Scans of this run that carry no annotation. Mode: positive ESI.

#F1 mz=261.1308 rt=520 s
83.0837=6
107.0713=11
220.1336=5
261.1301=100

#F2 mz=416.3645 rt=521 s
77.0088=4
93.0720=6
111.1126=6
119.0838=9
123.1157=4
131.0486=7
145.1025=5
150.0667=23
151.0738=70
152.0816=17
160.0885=6
163.0755=6
164.0834=10
167.0378=8
167.1065=7
173.0934=4
176.0840=8
178.0876=5
191.1055=9
205.1225=13
235.1860=5
237.2231=5
239.1706=5
246.8949=7
255.2325=5
309.2763=6
359.2946=6
416.3655=100

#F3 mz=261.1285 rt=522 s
119.0823=15
164.1446=13
243.1792=7
259.2460=12
261.1289=100

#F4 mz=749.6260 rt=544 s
85.0699=1
97.0990=1
99.0728=1
100.0686=1
115.0753=1
147.1204=1
150.1348=1
160.1114=1
163.1387=1
171.0610=1
192.0927=1
213.1846=1
233.1762=1
245.1526=1
248.8572=1
281.1323=1
311.2945=2
312.3092=4
343.2234=1
358.3072=1
449.3705=1
496.9829=1
653.6039=1
694.5655=1
733.6863=1
747.5182=3
747.6784=1
749.6271=100

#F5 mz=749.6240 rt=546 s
121.0971=1
311.2879=1
312.2930=1
395.3737=1
606.5836=1
746.5950=1
747.0641=1
747.4492=1
747.5110=1
747.5884=1
749.6279=100

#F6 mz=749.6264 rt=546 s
163.1511=1
311.2923=1
312.2967=1
313.3015=1
747.4999=2
747.6964=1
749.6257=100

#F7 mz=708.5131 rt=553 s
119.0831=4
125.0625=3
251.0438=4
327.0744=12
383.1404=18
384.1407=4
439.1588=4
439.2028=20
440.2020=6
495.2645=41
496.2675=12
497.2737=4
551.3311=13
552.3371=6
553.3318=4
607.3880=28
608.4047=15
663.4534=100
664.4633=37
665.4593=9
694.5700=4
706.4520=4
708.5079=14

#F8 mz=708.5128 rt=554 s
160.1143=8
165.0873=7
175.1406=7
203.1089=10
227.2020=6
327.0768=24
328.0767=8
383.1416=14
384.1409=19
397.2632=7
439.2063=32
440.2076=13
495.2674=68
496.2690=24
513.4274=7
528.3369=6
551.3248=13
552.3195=8
607.3810=17
608.3853=14
661.9450=6
663.4517=100
664.4562=50
665.4524=15
666.4640=8
705.5201=11
706.5904=7
708.5139=16

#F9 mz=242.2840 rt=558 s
85.1010=12
86.1043=8
114.9005=6
144.0531=3
155.0800=5
190.9859=3
200.2011=4
204.9058=5
206.2009=6
242.2873=100

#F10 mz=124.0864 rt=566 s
78.0300=11
124.0863=100

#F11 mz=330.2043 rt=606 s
102.0892=9
124.0863=22
125.0675=10
147.1099=15
148.0857=23
160.9057=4
165.1107=52
166.0973=8
207.1243=100
208.1263=22
212.8835=8
218.9025=7
231.1203=7
248.1469=7
261.2620=10
272.1507=15
282.8893=4
308.9010=26
330.2039=17

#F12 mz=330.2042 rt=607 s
83.0623=3
107.0576=10
124.0872=53
150.0745=3
165.1138=41
166.0954=6
166.1161=9
189.1106=4
202.2134=4
207.0108=6
207.1237=100
207.7964=4
207.8800=4
208.1043=5
208.1292=18
214.0956=5
230.1350=11
231.2079=4
234.8858=4
247.9133=3
275.2363=4
290.1834=4

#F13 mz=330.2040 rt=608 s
83.0582=7
85.0972=5
124.0869=47
148.0847=6
150.0731=7
165.1145=57
166.0997=14
167.1019=7
176.1024=6
189.1121=11
198.8811=8
204.8815=7
207.0540=10
207.1254=100
208.1124=8
208.9471=6
226.1311=6
230.1405=17
231.1444=10
263.8987=5
272.1525=14
293.2128=3
306.9041=4
308.9036=25
309.7514=9
326.9122=5

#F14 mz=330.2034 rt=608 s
83.0603=21
123.0509=10
124.0873=73
125.0734=7
125.0955=6
148.0869=6
165.1118=34
203.8777=7
207.1240=100
208.1053=6
208.1283=25
212.8689=8
221.8649=7
236.8818=8
280.9025=9
308.8893=7
325.8993=7
328.0912=9
330.2063=19

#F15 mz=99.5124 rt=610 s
74.9362=8
79.0178=10
80.9391=12
87.0046=8
88.0049=28
92.9486=10
97.0106=100
98.0082=33

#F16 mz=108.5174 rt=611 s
85.0076=16
88.0049=19
94.0115=24
94.9633=17
96.0144=21
97.0104=79
97.9439=19
98.0120=54
98.9500=11
106.0151=100

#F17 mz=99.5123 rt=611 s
87.0034=11
88.0036=21
90.9472=4
96.0096=8
97.0099=100
98.0078=11

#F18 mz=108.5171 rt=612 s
85.9427=15
87.0042=21
93.0080=29
96.0092=33
97.0090=26
97.9521=18
98.0147=45
100.0060=19
106.0143=100
106.9752=23

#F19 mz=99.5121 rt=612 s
74.9362=5
87.0025=4
88.0041=22
96.0101=22
97.0093=100
98.0081=12

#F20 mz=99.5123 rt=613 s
87.0042=20
88.0054=19
96.0088=41
97.0091=100
98.0062=5

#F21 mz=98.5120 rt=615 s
86.0072=19
86.8963=4
87.0039=100
87.0964=6
88.0057=8
90.9465=9
95.0111=17
96.0092=86
96.0688=7
97.0105=54

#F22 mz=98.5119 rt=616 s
78.9379=3
78.9983=8
79.9916=5
86.0070=16
87.0048=63
90.9496=5
95.0126=27
96.0090=100
97.0085=40

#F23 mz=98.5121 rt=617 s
86.0102=7
86.0501=7
87.0043=91
87.0853=4
88.0200=5
90.9512=5
95.0124=18
95.0315=6
96.0090=100
97.0104=11

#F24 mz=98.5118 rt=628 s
77.9993=5
85.9086=5
87.0039=82
90.9455=7
96.0085=100
97.0099=6

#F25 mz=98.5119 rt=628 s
74.9534=5
86.0042=13
87.0041=100
95.0104=14
96.0079=97

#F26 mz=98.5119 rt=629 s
86.0076=15
87.0037=94
90.9491=4
96.0089=100
96.0525=3
97.0115=5

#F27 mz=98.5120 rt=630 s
84.0011=4
86.0072=5
87.0043=58
95.0111=8
96.0094=100
97.0096=5

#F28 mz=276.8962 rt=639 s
100.9901=9
109.8685=9
131.9876=10
145.8738=11
159.9763=9
163.8867=18
167.9390=15
168.9275=19
169.9295=16
183.9122=24
201.9247=27
203.9391=33
204.0109=12
204.9497=15
205.8591=11
208.8672=9
213.8887=25
213.9232=100
229.9353=10
231.9297=39
236.7429=27
248.9086=11
252.8876=23
253.8819=69
254.9387=10
267.2713=10
272.8813=11
276.8956=71

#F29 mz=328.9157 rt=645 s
78.0403=10
162.8761=14
172.8630=13
180.8873=19
190.8750=20
197.8872=12
198.8956=18
201.8710=8
206.8906=9
208.8824=42
215.8983=9
218.8768=32
219.8981=15
224.8984=17
226.8909=96
227.8943=13
237.8855=13
246.8577=8
246.8850=8
261.8701=8
263.9122=12
264.8829=16
280.8904=31
281.9105=9
282.8821=100
283.8864=21
304.9122=11
309.3692=11

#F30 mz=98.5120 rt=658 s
78.0017=13
87.0037=75
95.0143=9
96.0101=100

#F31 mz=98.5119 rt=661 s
77.9895=5
79.0161=6
84.9477=4
86.0078=9
87.0044=84
88.0850=3
90.9467=5
96.0089=100

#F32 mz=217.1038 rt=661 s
121.0310=10
126.9632=5
133.9312=10
142.9405=8
145.9663=9
147.9693=8
151.9344=9
169.9453=5
174.9532=9
176.9721=6
178.9870=10
192.9648=7
204.9490=7
209.9645=10
217.1042=100

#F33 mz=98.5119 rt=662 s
77.9571=5
86.0072=4
87.0040=100
87.0896=4
87.1162=5
88.0067=4
90.9450=3
92.1284=6
95.0127=4
95.0249=4
96.0090=73
96.9989=4

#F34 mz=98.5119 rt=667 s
87.0034=100
90.9473=24
95.0121=12
96.0091=83
97.0077=9

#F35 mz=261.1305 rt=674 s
115.9584=15
117.8607=3
158.0823=8
236.9308=17
261.1265=100

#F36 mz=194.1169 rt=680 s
87.0456=15
135.0444=44
180.9035=8
188.9228=29
194.1189=100

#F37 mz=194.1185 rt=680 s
105.0730=16
110.0599=12
135.0423=27
151.9331=14
170.9534=9
189.0423=6
194.1157=100

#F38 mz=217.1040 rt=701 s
138.0517=9
174.1903=7
217.1022=100

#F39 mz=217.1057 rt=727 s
200.1211=10
210.9166=11
217.1057=100

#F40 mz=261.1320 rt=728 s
175.0459=52
179.1023=64
182.9202=50
199.1731=42
259.1132=98
259.1929=100
259.2781=58

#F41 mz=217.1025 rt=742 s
80.9451=9
97.9678=6
109.0626=5
140.9857=9
176.1202=6
201.1359=8
217.1051=100

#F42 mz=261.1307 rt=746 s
156.8905=76
182.8942=95
200.1598=34
201.0563=100
219.1415=55

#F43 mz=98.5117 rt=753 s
77.9981=3
86.0091=12
87.0045=52
95.0165=12
96.0088=100
96.0909=4

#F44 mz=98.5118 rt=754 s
86.0071=12
87.0029=100
87.0363=20
95.0111=14
96.0090=81

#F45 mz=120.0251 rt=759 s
85.0051=74
91.0536=39
94.0146=100
96.9405=53
97.0150=65
112.9129=63
113.0680=21

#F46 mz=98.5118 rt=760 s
77.9992=10
85.9406=9
86.0062=15
87.0037=100
87.9979=10
89.0079=9
96.0088=50
97.0114=54

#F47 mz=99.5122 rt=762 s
74.9364=4
77.9982=5
79.0000=8
87.0042=88
88.0035=33
96.0085=94
97.0095=100
97.0308=9
97.0868=4
98.0070=22

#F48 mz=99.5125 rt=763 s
87.0041=36
88.0041=18
96.0096=42
97.0101=100
98.0063=9

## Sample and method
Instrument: maXis
Run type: blank
Study: AMG 500 09202016
MassIVE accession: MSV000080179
